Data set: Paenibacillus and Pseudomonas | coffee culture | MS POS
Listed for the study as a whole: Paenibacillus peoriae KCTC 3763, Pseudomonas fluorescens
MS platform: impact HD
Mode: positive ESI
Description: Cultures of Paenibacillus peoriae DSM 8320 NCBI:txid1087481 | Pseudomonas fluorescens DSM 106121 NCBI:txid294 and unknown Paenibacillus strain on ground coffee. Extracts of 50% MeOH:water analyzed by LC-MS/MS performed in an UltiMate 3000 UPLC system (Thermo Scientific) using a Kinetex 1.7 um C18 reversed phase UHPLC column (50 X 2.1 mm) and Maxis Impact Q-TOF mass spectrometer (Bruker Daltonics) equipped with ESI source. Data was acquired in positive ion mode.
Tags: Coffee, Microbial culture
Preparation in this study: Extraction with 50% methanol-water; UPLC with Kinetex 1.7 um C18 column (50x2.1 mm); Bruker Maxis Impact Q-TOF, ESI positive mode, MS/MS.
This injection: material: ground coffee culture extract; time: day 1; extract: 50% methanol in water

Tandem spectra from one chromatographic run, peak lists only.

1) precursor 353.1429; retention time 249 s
Peak|mz|Abund
1|80.9851|4
2|95.0046|4
3|137.0224|4
4|151.0416|3
5|160.0426|4
6|162.0589|4
7|171.0556|3
8|188.0444|3
9|202.0620|3
10|203.0457|4
11|213.0713|3
12|214.0599|3
13|216.0736|5
14|231.0768|4
15|232.0750|3
16|242.0949|3
17|254.1027|3
18|266.0961|5
19|268.1111|3
20|270.0944|3
21|271.0810|3
22|272.0746|4
23|277.0909|3
24|280.0792|3
25|282.1263|3
26|292.1110|4
27|293.1200|4
28|306.0970|4
29|309.1134|5
30|310.1274|5
31|336.1503|5
32|337.1040|3
33|338.1186|3
34|351.1211|7
35|351.1591|7
36|353.1447|100

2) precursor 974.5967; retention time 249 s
Peak|mz|Abund
1|86.0497|2
2|120.0417|2
3|140.1045|2
4|229.1345|3
5|251.1151|5
6|253.1697|2
7|316.1337|2
8|320.1474|3
9|338.1948|2
10|354.2270|2
11|377.1712|2
12|412.2289|2
13|438.2871|2
14|463.2843|3
15|467.3188|1
16|483.2778|1
17|527.2757|2
18|538.3293|1
19|564.3376|2
20|580.4109|2
21|620.3821|2
22|645.4024|3
23|660.4286|2
24|678.3497|4
25|679.3607|3
26|734.4529|3
27|735.4579|2
28|861.5048|2
29|971.3868|3
30|971.4600|3
31|971.5319|3
32|971.5950|4
33|972.5269|5
34|972.5793|4
35|972.6099|4
36|974.5988|100

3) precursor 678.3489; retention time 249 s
Peak|mz|Abund
1|70.0144|1
2|86.0485|3
3|120.0405|4
4|180.1081|3
5|183.1182|2
6|188.0405|2
7|195.0578|2
8|204.0747|1
9|207.0863|3
10|211.1199|2
11|228.1471|2
12|229.1331|4
13|282.1623|2
14|285.1027|1
15|307.1525|2
16|316.1119|1
17|321.1368|1
18|382.1613|4
19|422.1940|5
20|423.2008|1
21|450.1871|2
22|468.2026|3
23|469.2086|1
24|495.2513|9
25|496.2562|2
26|564.2765|1
27|565.2623|33
28|566.2672|12
29|567.2655|3
30|630.4280|2
31|675.2822|2
32|675.3361|3
33|676.2525|3
34|676.2841|3
35|676.3412|3
36|678.3497|100

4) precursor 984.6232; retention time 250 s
Peak|mz|Abund
1|86.0489|4
2|110.0284|3
3|120.0400|4
4|136.0379|4
5|156.0445|6
6|163.0060|4
7|183.1193|4
8|229.1310|5
9|245.0952|4
10|269.1400|6
11|320.1440|4
12|344.1503|9
13|377.1711|3
14|390.2308|4
15|393.2415|3
16|416.1872|5
17|489.2957|4
18|527.2813|3
19|528.2810|3
20|547.3073|3
21|548.3159|3
22|570.3314|4
23|572.3442|8
24|612.3222|6
25|671.4127|8
26|678.3593|4
27|921.5441|3
28|980.5056|4
29|980.5912|6
30|981.5011|7
31|981.5886|12
32|982.3962|5
33|982.4861|8
34|982.5493|6
35|982.6068|7
36|984.6213|100

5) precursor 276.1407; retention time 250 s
Peak|mz|Abund
1|79.0031|2
2|80.9839|3
3|83.0011|3
4|95.0057|3
5|110.0191|15
6|123.0284|5
7|124.0332|2
8|124.0733|4
9|136.0392|2
10|137.0232|4
11|138.0531|2
12|157.0656|2
13|160.0451|3
14|164.0732|2
15|165.0216|2
16|166.0911|100
17|167.0961|10
18|174.0616|3
19|186.0616|2
20|187.0599|2
21|188.0412|2
22|188.0763|2
23|202.0599|2
24|204.0706|2
25|205.0720|2
26|206.0653|2
27|206.0903|2
28|214.0608|3
29|229.0955|2
30|230.1000|3
31|233.0893|2
32|258.1256|2
33|263.0806|2
34|274.0907|4
35|274.1253|5
36|276.1400|8

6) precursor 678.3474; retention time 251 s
Peak|mz|Abund
1|86.0488|10
2|120.0411|13
3|159.0600|4
4|162.0603|3
5|179.0889|5
6|183.1209|4
7|188.0416|6
8|191.0412|4
9|195.0629|6
10|205.0704|3
11|207.0864|15
12|216.0951|3
13|217.1084|5
14|228.1460|4
15|229.1306|18
16|245.1008|3
17|279.1487|3
18|282.1645|3
19|307.1497|3
20|325.1365|4
21|382.1623|4
22|422.1942|3
23|468.2050|3
24|473.2730|5
25|495.2506|11
26|565.2609|29
27|566.2607|11
28|630.4182|5
29|675.2577|6
30|675.3184|7
31|675.3732|7
32|676.2231|7
33|676.2999|6
34|676.3383|8
35|676.4109|5
36|678.3526|100

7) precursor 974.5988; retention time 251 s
Peak|mz|Abund
1|70.0133|4
2|86.0493|4
3|120.0400|4
4|136.0381|3
5|159.0611|2
6|173.0634|2
7|211.1200|4
8|251.1200|5
9|320.1482|2
10|354.2293|4
11|364.1732|2
12|377.1669|5
13|393.2616|2
14|438.2866|2
15|463.2823|3
16|467.3198|5
17|546.3283|3
18|547.3372|3
19|562.3921|3
20|564.3369|4
21|565.2755|2
22|580.4069|2
23|645.3923|3
24|660.4370|2
25|661.4658|4
26|678.3421|3
27|734.4501|3
28|861.5029|2
29|971.3359|2
30|971.4035|4
31|971.4882|5
32|971.5496|6
33|971.9949|2
34|972.4623|7
35|972.5433|6
36|974.6005|100

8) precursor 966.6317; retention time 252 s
Peak|mz|Abund
1|211.1183|32
2|239.1160|24
3|310.1970|51
4|320.1456|12
5|352.2096|46
6|368.2473|17
7|377.1731|26
8|393.2399|56
9|394.2407|15
10|411.2519|36
11|451.2856|60
12|452.2906|19
13|481.3369|19
14|492.3148|15
15|510.3267|14
16|534.3260|46
17|535.3287|16
18|552.3370|33
19|581.3651|48
20|582.3687|14
21|633.3981|100
22|634.4037|27
23|651.4078|37
24|652.4140|13
25|694.4501|14
26|708.4290|11
27|722.4495|81
28|723.4512|30
29|825.5494|19
30|835.5302|15
31|963.4402|13
32|963.4912|13
33|963.5986|77
34|964.4180|13
35|964.5048|17
36|964.6033|49

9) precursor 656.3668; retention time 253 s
Peak|mz|Abund
1|70.0140|14
2|80.9848|2
3|86.0492|6
4|120.0421|6
5|139.0040|2
6|156.1093|2
7|163.0070|4
8|182.0857|2
9|183.1189|4
10|184.0778|5
11|187.0786|2
12|195.0593|4
13|211.1171|2
14|217.1079|3
15|229.1318|100
16|230.1356|19
17|245.1088|3
18|249.1728|5
19|253.1379|2
20|261.1754|4
21|281.1312|47
22|282.0955|2
23|282.1355|8
24|305.1663|4
25|337.1408|2
26|343.1328|2
27|367.1476|2
28|410.1693|2
29|428.2109|5
30|429.2054|2
31|641.2671|2
32|653.2971|6
33|653.3842|3
34|654.2806|6
35|654.3194|7
36|654.3483|7

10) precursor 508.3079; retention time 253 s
Peak|mz|Abund
1|80.9859|13
2|86.0477|10
3|120.0396|8
4|126.0521|9
5|132.0424|13
6|136.0377|9
7|137.0231|9
8|150.0567|58
9|151.0612|8
10|158.0842|12
11|159.0587|12
12|178.0564|40
13|179.0614|9
14|180.1204|14
15|195.0603|73
16|196.0597|10
17|208.1170|13
18|216.0987|14
19|219.1230|14
20|235.1180|8
21|236.1170|68
22|238.1221|10
23|247.1223|11
24|264.1134|21
25|265.1125|10
26|269.1469|9
27|275.1200|7
28|297.1415|12
29|349.2107|100
30|350.2148|26
31|368.1839|10
32|395.2205|8
33|505.2260|14
34|506.2136|22
35|506.2696|14
36|508.3087|53

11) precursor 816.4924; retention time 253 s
Peak|mz|Abund
1|86.0490|28
2|120.0414|11
3|136.0394|100
4|137.0417|10
5|182.0875|10
6|185.1000|13
7|211.1177|8
8|229.1304|11
9|235.0849|16
10|245.1661|12
11|269.1671|13
12|277.1353|10
13|295.1842|10
14|310.1961|9
15|320.1447|8
16|338.1942|25
17|339.1817|18
18|348.1772|9
19|382.2585|10
20|473.2702|26
21|474.2665|9
22|477.3026|11
23|501.2669|50
24|502.2555|38
25|503.2502|16
26|572.3094|47
27|573.2952|31
28|574.3004|8
29|685.3888|9
30|705.4231|9
31|813.3592|16
32|813.4122|16
33|813.4516|20
34|813.5578|9
35|814.4070|16
36|814.4492|17

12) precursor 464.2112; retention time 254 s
Peak|mz|Abund
1|80.9860|2
2|118.0253|5
3|119.0099|1
4|120.0405|2
5|123.0056|2
6|136.0394|12
7|161.0274|1
8|162.0230|2
9|165.0237|5
10|182.0521|6
11|187.0583|100
12|188.0616|13
13|190.0574|3
14|193.1059|15
15|195.0612|2
16|204.0742|1
17|213.0750|2
18|221.1031|12
19|232.1127|1
20|246.1277|6
21|255.1287|19
22|256.1310|3
23|278.1179|2
24|280.1155|2
25|283.1251|2
26|285.1429|2
27|349.1974|2
28|351.2104|2
29|418.2014|1
30|439.2134|4
31|461.1680|1
32|461.2042|2
33|462.1882|3
34|462.2518|3
35|462.2828|3
36|464.2125|39

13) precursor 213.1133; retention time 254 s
Peak|mz|Abund
1|91.0086|5
2|95.0152|2
3|95.9972|3
4|103.0119|3
5|105.0262|5
6|117.0171|5
7|119.0193|6
8|121.0364|21
9|122.0443|100
10|123.0500|5
11|130.0278|6
12|133.0363|3
13|135.0531|5
14|142.0273|6
15|145.0398|3
16|154.0313|4
17|156.0458|8
18|157.0566|3
19|158.0538|3
20|167.0287|3
21|169.0452|18
22|170.0499|19
23|171.0544|4
24|172.0437|5
25|173.0456|3
26|183.0651|3
27|184.0736|3
28|185.0653|5
29|193.0478|9
30|196.0718|3
31|197.0522|6
32|198.0628|11
33|201.0864|4
34|211.0612|14
35|211.0954|3
36|213.1147|23

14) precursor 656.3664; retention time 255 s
Peak|mz|Abund
1|70.0142|11
2|80.9848|9
3|86.0485|16
4|87.0525|4
5|95.0043|4
6|120.0411|7
7|163.0082|5
8|180.0719|4
9|183.1212|9
10|184.0789|4
11|185.0985|4
12|195.0618|8
13|211.1161|5
14|217.1092|4
15|229.1315|100
16|230.1327|9
17|233.1077|4
18|235.1269|5
19|281.1322|40
20|282.1351|9
21|301.1365|4
22|310.1968|5
23|311.1532|4
24|313.1682|4
25|367.1600|8
26|400.1774|6
27|419.2107|5
28|429.2102|6
29|506.2260|5
30|542.2914|9
31|543.2921|4
32|637.2496|4
33|653.3001|13
34|654.2466|10
35|654.3233|17
36|654.3915|7

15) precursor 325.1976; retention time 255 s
Peak|mz|Abund
1|82.0177|7
2|133.0276|6
3|136.0749|8
4|137.0278|7
5|138.0914|100
6|139.0949|6
7|160.0404|8
8|175.0469|6
9|182.0718|7
10|184.1002|6
11|190.0590|6
12|201.0763|6
13|202.0979|6
14|213.0536|7
15|214.0616|7
16|216.0724|7
17|226.0623|6
18|240.0778|6
19|241.0747|6
20|243.0787|6
21|249.1716|6
22|251.1901|23
23|267.0893|9
24|279.1301|6
25|280.1089|7
26|281.1030|6
27|282.0948|6
28|282.1287|6
29|284.1093|6
30|295.1884|7
31|297.2003|35
32|298.2048|6
33|306.0942|6
34|309.1472|6
35|323.1321|9
36|323.1628|7

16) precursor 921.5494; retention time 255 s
Peak|mz|Abund
1|86.0491|2
2|120.0405|1
3|183.1189|1
4|211.1194|1
5|226.0902|1
6|229.1318|1
7|245.1055|1
8|267.1875|4
9|268.1890|1
10|309.1682|1
11|320.1455|2
12|321.1486|1
13|354.2277|3
14|355.2296|3
15|408.2437|1
16|446.2300|1
17|455.2246|1
18|467.3124|2
19|468.3164|2
20|473.2845|1
21|491.2780|1
22|493.2957|2
23|581.4074|1
24|590.3526|1
25|592.3741|1
26|679.4050|1
27|774.4810|4
28|775.4778|2
29|917.4113|1
30|918.3196|1
31|918.3883|2
32|918.5012|5
33|919.3593|1
34|919.4444|3
35|919.5076|6
36|921.5497|100

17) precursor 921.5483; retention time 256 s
Peak|mz|Abund
1|86.0489|2
2|110.0299|1
3|136.0378|1
4|183.1181|1
5|198.0890|1
6|211.1190|1
7|211.1928|2
8|226.0947|1
9|227.0814|2
10|229.1325|1
11|267.1870|4
12|309.1650|2
13|320.1466|3
14|321.1528|1
15|331.1521|1
16|354.2253|3
17|355.2309|2
18|467.3194|2
19|468.3232|3
20|475.2523|2
21|491.2811|2
22|509.2968|1
23|520.2720|2
24|581.4108|1
25|590.3583|1
26|608.3661|1
27|661.3995|1
28|679.4050|1
29|774.4807|5
30|775.4796|3
31|905.5731|1
32|918.3641|1
33|918.5001|6
34|919.3903|2
35|919.5094|7
36|921.5509|100

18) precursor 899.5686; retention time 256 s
Peak|mz|Abund
1|70.0139|2
2|86.0492|15
3|120.0400|2
4|155.0482|7
5|159.0604|2
6|211.1156|3
7|216.0764|8
8|227.1497|3
9|229.1304|3
10|241.1327|11
11|319.1624|2
12|320.1465|38
13|321.1493|6
14|326.2315|11
15|327.2301|2
16|354.2263|100
17|355.2301|21
18|397.1721|4
19|418.2234|2
20|433.2368|8
21|467.3175|90
22|468.2154|5
23|468.3205|24
24|469.2225|3
25|469.3219|4
26|483.2736|2
27|580.4062|21
28|581.2946|4
29|581.4103|10
30|582.3081|2
31|650.3259|3
32|652.3339|4
33|896.4283|4
34|896.4591|4
35|897.4144|4
36|897.4970|5

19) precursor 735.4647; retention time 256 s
Peak|mz|Abund
1|80.9856|2
2|86.0486|4
3|120.0435|2
4|163.0079|2
5|166.0560|2
6|183.1217|2
7|195.0604|2
8|204.0750|2
9|211.1191|3
10|221.1037|2
11|228.1484|3
12|229.1321|8
13|233.1061|4
14|245.1007|2
15|261.1058|2
16|282.1627|2
17|295.1388|2
18|305.1302|2
19|324.1756|3
20|338.2000|2
21|353.2146|3
22|359.1488|4
23|437.2587|2
24|507.2333|2
25|509.2848|2
26|604.3656|2
27|620.3665|9
28|621.3639|2
29|622.3795|16
30|623.3831|4
31|691.4277|2
32|732.3417|6
33|732.4001|5
34|733.3425|10
35|733.4501|63
36|735.4662|100

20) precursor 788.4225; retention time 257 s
Peak|mz|Abund
1|70.0137|3
2|72.0298|2
3|80.9853|3
4|86.0495|9
5|120.0410|5
6|136.0377|3
7|155.0520|3
8|159.0582|2
9|183.1186|4
10|193.1046|2
11|195.0625|5
12|211.1183|2
13|228.1494|3
14|229.1320|6
15|245.1622|3
16|261.1430|3
17|279.1162|3
18|297.1656|3
19|306.1393|3
20|312.1151|2
21|340.1317|2
22|390.1517|2
23|399.1710|2
24|415.2074|2
25|464.2083|2
26|473.2754|3
27|476.2683|4
28|505.3565|3
29|717.3823|7
30|718.3896|5
31|785.3056|5
32|785.4210|7
33|786.2979|5
34|786.3508|6
35|786.4390|8
36|788.4233|100

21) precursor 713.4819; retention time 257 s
Peak|mz|Abund
1|72.0286|11
2|80.9846|12
3|86.0494|36
4|120.0402|27
5|165.0231|16
6|170.1241|10
7|173.0959|11
8|183.0858|15
9|185.0995|18
10|186.1199|22
11|198.1216|21
12|201.0968|21
13|216.0984|15
14|254.1281|14
15|269.1484|13
16|272.1417|34
17|281.1687|20
18|297.1639|100
19|298.1652|20
20|299.1794|47
21|325.1432|12
22|370.2600|13
23|380.2435|28
24|381.2481|10
25|396.2389|47
26|397.2466|20
27|398.2533|55
28|467.2820|21
29|468.2817|11
30|469.2990|54
31|470.2968|19
32|710.2650|12
33|710.3644|20
34|711.3009|14
35|711.3835|17
36|711.4083|19

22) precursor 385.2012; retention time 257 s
Peak|mz|Abund
1|80.9855|100
2|81.9888|12
3|86.0513|9
4|95.0053|13
5|95.0415|11
6|109.0213|8
7|120.0412|9
8|134.0228|9
9|137.0219|10
10|148.0385|10
11|150.0567|8
12|151.0402|9
13|157.0626|16
14|159.0505|8
15|160.0428|10
16|162.0577|8
17|167.0869|11
18|176.0758|8
19|191.0411|8
20|194.0911|11
21|195.0579|15
22|198.0677|8
23|202.0541|8
24|228.0782|13
25|234.0988|9
26|237.0458|9
27|237.1371|51
28|244.0740|8
29|257.1451|10
30|284.1080|11
31|303.1518|9
32|356.1861|9
33|370.1315|9
34|383.1313|13
35|383.1945|25
36|385.1988|29

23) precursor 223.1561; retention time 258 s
Peak|mz|Abund
1|83.0122|5
2|108.0381|2
3|109.0216|3
4|110.0037|10
5|110.0540|2
6|111.0138|100
7|112.0309|2
8|122.0191|4
9|123.0146|3
10|124.0237|11
11|125.0683|3
12|134.0633|2
13|137.0340|5
14|138.0429|20
15|145.0427|2
16|151.0564|3
17|153.0683|70
18|153.1035|2
19|155.0418|3
20|162.0574|4
21|167.0881|2
22|174.0613|2
23|176.0777|2
24|179.0200|2
25|180.0469|4
26|180.0959|12
27|181.0552|2
28|181.1040|15
29|182.0548|3
30|190.0631|2
31|192.0472|3
32|195.0599|3
33|196.0675|3
34|198.0636|4
35|206.0562|2
36|223.1570|31

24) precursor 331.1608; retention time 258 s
Peak|mz|Abund
1|68.9833|8
2|80.9848|18
3|85.0172|8
4|95.0044|16
5|97.0305|8
6|108.9852|11
7|112.0700|10
8|120.0395|10
9|121.0239|7
10|127.0010|64
11|133.0302|8
12|144.0471|14
13|151.0505|10
14|152.0607|27
15|161.0263|10
16|165.0706|8
17|181.1042|100
18|182.1065|9
19|187.0545|10
20|189.0624|11
21|201.0632|9
22|202.0463|12
23|215.0937|14
24|218.0561|8
25|226.0628|9
26|229.0729|9
27|230.0912|10
28|240.0686|7
29|271.0910|8
30|272.1072|9
31|276.0856|7
32|285.1395|10
33|285.1769|8
34|302.1179|8
35|329.1750|20
36|329.2130|9

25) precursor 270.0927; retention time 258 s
Peak|mz|Abund
1|80.9852|18
2|146.0258|12
3|147.0542|10
4|156.0464|10
5|160.0433|18
6|169.0568|9
7|170.0305|17
8|171.0380|13
9|174.0605|10
10|175.0318|10
11|183.0428|11
12|184.0455|29
13|185.0544|22
14|186.0615|22
15|187.0616|11
16|188.0435|18
17|190.0549|11
18|195.0590|18
19|196.0439|9
20|197.0581|16
21|198.0609|16
22|199.0689|15
23|200.0788|10
24|201.0771|12
25|212.0439|16
26|224.0836|13
27|226.0649|42
28|227.0701|84
29|228.0780|36
30|240.0771|12
31|242.0629|11
32|242.0932|14
33|254.0581|10
34|268.0777|27
35|268.1131|37
36|270.0933|100

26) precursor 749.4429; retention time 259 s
Peak|mz|Abund
1|86.0483|6
2|95.9981|8
3|120.0423|4
4|136.0402|6
5|162.0636|3
6|166.0547|3
7|183.1200|6
8|195.0583|4
9|207.1239|8
10|211.1176|7
11|229.1299|5
12|235.1219|35
13|236.1244|9
14|239.1179|5
15|309.1519|3
16|320.1482|3
17|324.2145|6
18|338.1977|4
19|352.2099|19
20|353.2179|3
21|411.2658|5
22|435.2588|7
23|465.3020|7
24|506.2954|5
25|604.3677|3
26|619.3763|3
27|636.3535|11
28|637.3619|3
29|746.2822|4
30|746.3412|5
31|746.4235|7
32|747.2958|8
33|747.3451|8
34|747.3819|8
35|747.4681|15
36|749.4470|100

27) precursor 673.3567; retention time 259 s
Peak|mz|Abund
1|86.0493|12
2|120.0406|14
3|154.0526|12
4|156.0690|3
5|160.0435|5
6|163.0081|5
7|182.0506|8
8|183.1196|8
9|195.0618|14
10|197.1706|4
11|227.0694|5
12|229.1310|4
13|245.0943|3
14|253.1709|3
15|267.1492|8
16|271.1265|3
17|279.1509|4
18|295.1474|9
19|301.1353|4
20|323.1072|4
21|329.1366|9
22|331.1842|4
23|335.1485|3
24|335.2057|7
25|347.1078|3
26|356.1800|4
27|359.1568|3
28|365.1247|4
29|371.1582|12
30|442.2267|14
31|541.2927|4
32|670.2673|8
33|670.3395|14
34|671.2540|6
35|671.3601|12
36|673.3575|100

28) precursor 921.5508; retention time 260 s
Peak|mz|Abund
1|86.0483|3
2|120.0418|1
3|136.0384|2
4|211.1919|6
5|223.1926|4
6|267.1870|19
7|268.1914|2
8|282.1686|1
9|309.1642|2
10|320.1463|5
11|321.1485|2
12|354.2262|3
13|380.2772|2
14|408.2394|4
15|433.2382|3
16|468.3194|2
17|483.2723|1
18|491.2854|2
19|493.3723|5
20|509.2966|2
21|590.3555|3
22|606.4649|4
23|607.3135|2
24|608.3079|1
25|608.3651|2
26|679.4042|1
27|774.4773|4
28|775.4827|2
29|917.4883|1
30|917.5428|2
31|918.3442|1
32|918.4518|2
33|918.5137|4
34|919.4271|3
35|919.5192|3
36|921.5519|100

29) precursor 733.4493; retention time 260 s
Peak|mz|Abund
1|86.0485|6
2|120.0416|7
3|136.0385|4
4|195.0634|5
5|229.1324|6
6|230.1010|4
7|247.1233|4
8|315.1646|5
9|335.2069|10
10|394.2159|4
11|395.2254|5
12|396.2270|5
13|402.2324|4
14|412.2384|5
15|413.2411|9
16|414.2416|7
17|415.2451|6
18|419.1403|4
19|420.1693|4
20|421.1653|5
21|422.2102|5
22|423.1768|5
23|469.2989|4
24|485.2795|4
25|486.2878|4
26|620.3652|15
27|621.3652|6
28|622.3785|9
29|730.2927|8
30|730.3541|5
31|730.4045|11
32|730.4877|7
33|731.3004|7
34|731.3731|8
35|731.4716|76
36|733.4531|100

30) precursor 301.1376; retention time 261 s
Peak|mz|Abund
1|80.9867|6
2|91.0093|8
3|95.0013|7
4|105.0266|5
5|118.0240|13
6|145.0646|6
7|147.0275|5
8|148.0413|5
9|151.0421|9
10|159.0569|8
11|172.0420|6
12|173.1009|5
13|174.0576|5
14|187.0580|100
15|188.0621|14
16|189.0648|9
17|191.0381|5
18|200.0779|6
19|203.0546|5
20|212.0801|6
21|213.0688|8
22|215.0701|5
23|216.1109|5
24|225.0557|5
25|229.0906|5
26|230.0913|6
27|241.0772|5
28|243.1237|6
29|254.0599|5
30|256.0754|7
31|256.1283|5
32|258.0973|5
33|284.1109|5
34|299.1219|11
35|299.1599|5
36|301.1392|22

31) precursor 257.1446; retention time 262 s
Peak|mz|Abund
1|79.0062|4
2|80.9859|4
3|95.0145|4
4|96.9955|12
5|98.9314|6
6|103.0111|8
7|105.0271|100
8|106.0292|6
9|108.0019|4
10|109.0332|5
11|123.0158|13
12|124.0240|26
13|125.0299|5
14|137.0344|31
15|138.0424|8
16|153.0686|78
17|154.0735|7
18|158.0610|5
19|170.0669|5
20|172.0430|4
21|173.0745|8
22|184.0464|4
23|187.0613|9
24|198.0625|9
25|199.0667|4
26|201.0738|4
27|211.0590|4
28|212.0779|4
29|213.0524|4
30|214.0633|4
31|228.1031|15
32|229.1108|5
33|229.1479|5
34|240.0791|6
35|255.0952|6
36|257.1448|49

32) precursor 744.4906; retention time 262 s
Peak|mz|Abund
1|72.0299|9
2|86.0491|7
3|120.0415|4
4|157.1003|7
5|185.0996|13
6|195.0606|4
7|245.1661|8
8|295.1465|13
9|313.1611|36
10|314.1610|8
11|316.2091|4
12|348.2149|4
13|366.2272|6
14|384.2403|11
15|385.2451|4
16|394.2242|55
17|395.2275|12
18|396.2356|4
19|412.2360|98
20|413.2372|21
21|414.2431|4
22|483.2760|100
23|484.2779|29
24|485.2808|6
25|523.2722|9
26|590.3538|7
27|592.3312|5
28|596.3621|16
29|597.3686|5
30|618.3478|4
31|636.3587|68
32|637.3651|8
33|705.4207|9
34|742.2758|4
35|742.3275|4
36|742.3759|4

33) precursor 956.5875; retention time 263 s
Peak|mz|Abund
1|86.0506|4
2|211.1197|4
3|225.0987|2
4|245.1015|2
5|297.1658|6
6|302.1366|2
7|320.1454|12
8|321.1474|3
9|338.1914|2
10|377.1708|4
11|409.2301|3
12|410.2594|9
13|411.2606|3
14|437.2706|3
15|440.3117|2
16|465.3369|6
17|466.3463|2
18|505.3357|3
19|520.3067|2
20|521.3147|2
21|522.3184|3
22|523.3461|13
23|524.3528|4
24|525.3632|2
25|578.4252|3
26|619.3763|2
27|636.4388|4
28|646.3850|7
29|843.5010|2
30|952.5620|12
31|953.4671|2
32|953.5632|13
33|954.4277|4
34|954.4933|5
35|954.5620|7
36|956.5884|100

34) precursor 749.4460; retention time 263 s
Peak|mz|Abund
1|120.0422|1
2|235.1201|1
3|395.2368|1
4|398.2325|2
5|437.2674|1
6|477.2587|1
7|484.2785|1
8|505.2636|1
9|523.2747|2
10|538.3217|1
11|590.3534|2
12|591.3572|1
13|592.3290|1
14|618.3459|1
15|636.3604|17
16|637.3620|5
17|638.3651|1
18|640.3356|1
19|705.4186|2
20|706.4249|1
21|731.4357|1
22|745.4715|1
23|746.2955|1
24|746.3420|1
25|746.4714|2
26|747.3147|1
27|747.4703|1
28|749.4470|100

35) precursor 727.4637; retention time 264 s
Peak|mz|Abund
1|72.0299|13
2|74.0097|4
3|86.0486|7
4|136.0393|6
5|157.0999|12
6|171.0829|4
7|185.1000|12
8|201.0997|3
9|225.1370|4
10|245.1646|9
11|284.1797|3
12|285.1635|3
13|295.1485|21
14|296.1519|4
15|313.1609|44
16|314.1638|8
17|316.2091|4
18|366.2289|8
19|384.2397|13
20|385.2443|4
21|388.2146|5
22|394.2241|56
23|395.2278|12
24|398.2325|11
25|412.2364|100
26|413.2389|24
27|414.2434|3
28|416.2110|8
29|483.2768|80
30|484.2806|16
31|485.2852|4
32|487.2507|3
33|596.3661|7
34|597.3675|4
35|725.3344|3
36|725.3840|3

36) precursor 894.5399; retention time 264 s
Peak|mz|Abund
1|86.0496|1
2|320.1490|2
3|321.1492|1
4|327.2127|2
5|328.2163|1
6|354.2288|1
7|398.2350|1
8|440.3047|1
9|441.3109|1
10|455.2173|1
11|465.2707|1
12|467.3177|1
13|535.3112|1
14|547.3859|1
15|554.3896|1
16|575.3388|1
17|747.4677|5
18|748.4667|2
19|749.4714|1
20|891.4520|1
21|891.5002|1
22|892.3724|1
23|892.4396|1
24|892.5131|1
25|894.5398|100

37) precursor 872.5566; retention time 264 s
Peak|mz|Abund
1|70.0135|1
2|86.0491|12
3|155.0473|4
4|186.1182|2
5|199.1526|1
6|214.1190|7
7|227.1515|3
8|299.2178|2
9|302.1320|1
10|319.1609|5
11|320.1456|48
12|321.1496|8
13|327.2141|100
14|328.2183|18
15|329.2219|3
16|340.2449|1
17|398.2310|2
18|412.3080|4
19|433.2375|8
20|434.2409|2
21|438.2878|1
22|440.3058|88
23|441.3084|23
24|442.3113|4
25|546.3278|1
26|553.3951|24
27|554.3982|8
28|555.4017|1
29|869.4811|1
30|870.4089|1
31|870.4663|2
32|870.5378|1

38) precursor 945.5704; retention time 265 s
Peak|mz|Abund
1|86.0510|1
2|191.0421|1
3|282.1648|1
4|309.1702|1
5|320.1482|1
6|327.2152|2
7|377.1712|2
8|398.2350|2
9|408.2382|1
10|409.2458|1
11|440.3044|3
12|441.3090|1
13|492.2870|1
14|509.2955|1
15|510.2975|1
16|553.3945|1
17|575.3401|1
18|590.3564|1
19|591.3563|1
20|592.3601|1
21|609.3681|1
22|680.4080|2
23|681.4150|1
24|786.4703|1
25|807.5430|1
26|814.4748|1
27|832.4835|3
28|833.4922|2
29|927.5834|1
30|942.4909|1
31|942.5468|1
32|943.4677|1
33|943.5162|1
34|945.5727|100

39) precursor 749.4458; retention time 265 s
Peak|mz|Abund
1|80.9861|1
2|86.0503|1
3|95.9981|1
4|120.0399|1
5|136.0385|1
6|229.1303|1
7|235.1222|1
8|337.1635|1
9|338.1929|1
10|398.2303|2
11|413.2320|1
12|418.2286|1
13|437.2665|1
14|438.2782|1
15|463.3192|1
16|523.2684|2
17|524.2694|1
18|590.3574|2
19|591.3499|1
20|592.3363|1
21|618.3456|2
22|636.3594|16
23|637.3645|5
24|638.3737|1
25|640.3326|1
26|705.4213|2
27|706.4254|1
28|731.4314|1
29|732.4428|1
30|746.3403|1
31|746.4593|2
32|747.2640|1
33|747.3053|1
34|747.3788|1
35|747.4735|1
36|749.4471|100

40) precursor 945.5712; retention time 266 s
Peak|mz|Abund
1|86.0493|1
2|309.1663|1
3|320.1454|1
4|377.1710|1
5|409.2418|1
6|491.2810|1
7|492.2883|1
8|510.2961|1
9|590.3547|1
10|591.3593|1
11|680.4049|1
12|814.4774|1
13|832.4845|3
14|833.4882|1
15|834.4860|1
16|942.4770|1
17|942.5377|1
18|943.4870|1
19|943.5728|1
20|945.5718|100
